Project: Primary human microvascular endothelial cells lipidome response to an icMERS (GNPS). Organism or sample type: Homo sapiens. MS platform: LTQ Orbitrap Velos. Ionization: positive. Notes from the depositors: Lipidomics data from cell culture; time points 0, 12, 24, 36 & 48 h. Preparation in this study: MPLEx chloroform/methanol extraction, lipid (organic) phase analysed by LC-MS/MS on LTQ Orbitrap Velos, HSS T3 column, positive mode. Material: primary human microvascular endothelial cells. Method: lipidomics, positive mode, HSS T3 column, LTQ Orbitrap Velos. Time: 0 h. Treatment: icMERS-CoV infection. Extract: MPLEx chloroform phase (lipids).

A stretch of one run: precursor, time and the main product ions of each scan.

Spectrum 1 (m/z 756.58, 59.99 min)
<masses>184.0724 267.2859 363.2883 364.2865 365.2673 366.2659 391.3186 392.3221 393.3249 615.5677</masses>
<heights>9 4 11 19 17 8 49 100 77 19</heights>

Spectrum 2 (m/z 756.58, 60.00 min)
<masses>364.3549 365.3216 366.2923 391.3872 392.3892 393.3773 394.3353 615.6461 737.6866 738.7001</masses>
<heights>77 100 47 21 52 47 11 87 4 39</heights>

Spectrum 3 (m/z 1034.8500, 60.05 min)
<masses>352.4082 370.4341 371.4020 372.4598 1034.8420</masses>
<heights>5 99 100 35 2</heights>

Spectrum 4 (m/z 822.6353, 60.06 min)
<masses>184.0827 681.6890 762.7554 763.7225</masses>
<heights>62 100 7 14</heights>

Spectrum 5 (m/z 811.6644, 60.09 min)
<masses>184.0496 627.5136 628.5695 670.6027 751.5415 752.5400 793.6705</masses>
<heights>100 3 2 11 17 12 19</heights>

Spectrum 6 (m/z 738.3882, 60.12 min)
<masses>184.0742 229.9509 266.2830 267.2864 268.2879 294.3140 295.3173 311.2925 405.3232 495.2202</masses>
<heights>14 8 98 100 12 16 15 26 8 10</heights>

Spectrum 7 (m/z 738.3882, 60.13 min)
<masses>266.2545 267.2845 311.3376 378.3351 482.5020 663.5889 665.5812 695.5058 703.6516 720.6458</masses>
<heights>72 72 61 71 46 72 24 100 26 44</heights>

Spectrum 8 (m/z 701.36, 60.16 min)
<masses>325.3641 342.0529 343.1530 344.0318 641.8083 643.7442 645.6329 682.1527 683.2216 684.3544</masses>
<heights>42 11 8 4 9 3 5 3 18 100</heights>

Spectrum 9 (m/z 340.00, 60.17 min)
<masses>91.0079 105.0236 121.0184 130.9909 196.9823 218.9845 230.0198 263.0099 276.0416 340.0034</masses>
<heights>4 5 5 58 13 8 5 3 55 100</heights>

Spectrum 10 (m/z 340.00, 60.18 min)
<masses>124.0290 131.0866 135.1637 197.0894 209.0824 219.0652 263.1588 265.3181 276.1023 323.3928</masses>
<heights>3 4 6 3 4 6 8 17 100 9</heights>

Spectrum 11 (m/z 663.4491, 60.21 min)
<masses>439.2008 495.2630 551.3258 607.3878</masses>
<heights>14 100 73 20</heights>

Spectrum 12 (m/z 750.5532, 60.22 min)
<masses>184.1061 186.1132 364.3778 387.3901 390.3143 607.6498 609.6151 663.5345 664.6134 732.8366</masses>
<heights>50 25 79 40 100 15 65 92 16 43</heights>
